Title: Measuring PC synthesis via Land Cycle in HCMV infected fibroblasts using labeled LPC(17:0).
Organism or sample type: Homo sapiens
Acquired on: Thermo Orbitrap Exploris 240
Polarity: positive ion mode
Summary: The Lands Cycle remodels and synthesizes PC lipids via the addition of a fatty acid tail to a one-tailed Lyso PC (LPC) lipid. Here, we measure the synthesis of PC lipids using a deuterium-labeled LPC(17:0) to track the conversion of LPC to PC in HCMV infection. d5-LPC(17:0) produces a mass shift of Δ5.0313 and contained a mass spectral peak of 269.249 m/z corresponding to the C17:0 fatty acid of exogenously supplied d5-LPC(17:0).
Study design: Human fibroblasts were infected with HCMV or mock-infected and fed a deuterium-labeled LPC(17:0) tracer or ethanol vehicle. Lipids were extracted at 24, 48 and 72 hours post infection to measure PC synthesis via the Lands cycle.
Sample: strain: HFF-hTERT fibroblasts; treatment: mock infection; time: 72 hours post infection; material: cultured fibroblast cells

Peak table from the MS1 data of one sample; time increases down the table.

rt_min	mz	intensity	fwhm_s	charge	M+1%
0.18	209.1172	7.5e4	30	-	-
0.70	209.1172	8.9e4	38	-	-
1.43	209.1171	7.6e4	23	-	-
1.43	372.7380	7.5e4	20	-	-
1.44	772.5308	1.3e5	8	-	-
1.44	430.6965	1.1e5	13	-	-
1.44	606.5694	1.1e5	12	-	-
1.44	776.5244	8.7e4	13	-	-
1.44	765.5784	7.8e4	9	-	-
1.44	767.5761	7.3e4	7	-	-
1.44	573.6326	7.1e4	25	-	-
1.44	1016.2725	6.5e4	11	-	-
1.44	401.7541	6.5e4	16	-	-
1.44	1314.0554	6.3e4	7	-	-
1.44	792.5975	5.7e4	8	-	-
1.45	782.4416	4.1e5	10	1	15
1.45	786.4358	1.8e5	8	-	-
1.45	1308.0643	1.6e5	7	-	-
1.45	774.5276	1.6e5	7	-	-
1.45	775.4892	1.4e5	10	-	-
1.45	1310.0610	1.4e5	8	-	-
1.45	432.6937	1.3e5	13	-	-
1.45	805.4666	1.2e5	12	-	-
1.45	633.5882	1.2e5	12	-	-
1.45	490.6523	1.1e5	9	-	-
1.45	840.3998	1.1e5	7	-	-
1.45	548.6109	1.1e5	14	-	-
1.45	956.3171	1.1e5	9	-	-
1.45	604.5724	1.0e5	12	-	-
1.45	517.6713	1.0e5	12	-	-
1.45	722.4861	9.8e4	7	-	-
1.45	631.5912	9.7e4	11	-	-
1.45	927.3743	9.2e4	9	-	-
1.45	773.4922	8.7e4	9	-	-
1.45	546.6138	8.6e4	11	-	-
1.45	749.5049	8.6e4	12	-	-
1.45	960.3110	8.5e4	8	-	-
1.45	842.3969	8.4e4	9	-	-
1.45	1304.0711	8.3e4	8	-	-
1.45	668.5219	7.9e4	9	-	-
1.45	550.6078	7.9e4	11	-	-
1.45	952.3964	7.5e4	9	-	-
1.45	838.4028	7.1e4	9	-	-
1.45	695.5407	6.7e4	11	-	-
1.45	258.8177	6.7e4	9	-	-
1.45	795.5555	6.3e4	8	-	-
1.45	1301.1113	6.0e4	7	-	-
1.45	254.8236	5.9e4	13	-	-
1.45	894.4373	5.7e4	12	-	-
1.45	1305.1060	5.7e4	7	-	-
1.45	929.3711	5.5e4	10	-	-
1.45	794.5949	5.4e4	9	-	-
1.45	796.5918	5.3e4	8	-	-
1.45	1295.1954	5.3e4	5	-	-
1.47	780.4445	3.4e5	12	1	16
1.47	777.4862	2.1e5	7	1	16
1.47	867.4188	1.3e5	7	-	-
1.47	925.3772	1.2e5	7	-	-
1.47	666.5249	1.2e5	10	-	-
1.47	958.3142	1.1e5	11	-	-
1.47	1335.0838	1.1e5	9	-	-
1.47	575.6297	1.1e5	12	-	-
1.47	802.5093	1.1e5	10	-	-
1.47	724.4834	1.1e5	7	1	32
1.47	900.3554	1.1e5	8	-	-
1.47	608.5665	1.0e5	12	-	-
1.47	693.5436	1.0e5	11	-	-
1.47	1333.0868	1.0e5	10	-	-
1.47	804.5061	1.0e5	9	-	-
1.47	898.3585	9.9e4	9	-	-
1.47	1043.2918	9.2e4	9	-	-
1.47	865.4219	9.1e4	8	-	-
1.47	799.5498	9.0e4	9	-	-
1.47	769.5732	8.5e4	7	-	-
1.47	788.4326	8.0e4	12	-	-
1.47	962.3082	7.8e4	7	-	-
1.47	1337.0808	7.8e4	10	-	-
1.47	1010.3551	7.7e4	7	-	-
1.47	813.4545	7.7e4	12	-	-
1.47	762.6199	7.6e4	7	-	-
1.47	801.5465	7.4e4	10	-	-
1.47	902.3521	7.3e4	7	-	-
1.47	1045.2889	7.1e4	12	-	-
1.47	778.5213	6.9e4	8	-	-
1.47	600.6518	6.8e4	13	-	-
1.47	397.7599	5.9e4	10	-	-
1.47	1012.3521	5.9e4	9	-	-
1.47	764.6171	5.8e4	7	-	-
1.47	455.7185	5.7e4	15	-	-
1.47	658.6101	5.5e4	20	-	-
1.48	809.4605	2.3e5	11	-	-
1.48	811.4575	1.4e5	13	-	-
1.48	691.5466	1.4e5	10	-	-
1.48	983.3363	1.2e5	7	-	-
1.48	1312.0586	1.0e5	7	-	-
1.48	459.7126	1.0e5	13	-	-
1.48	834.4823	1.0e5	12	-	-
1.48	770.5338	1.0e5	12	-	-
1.48	635.5853	1.0e5	12	-	-
1.48	985.3331	1.0e5	11	-	-
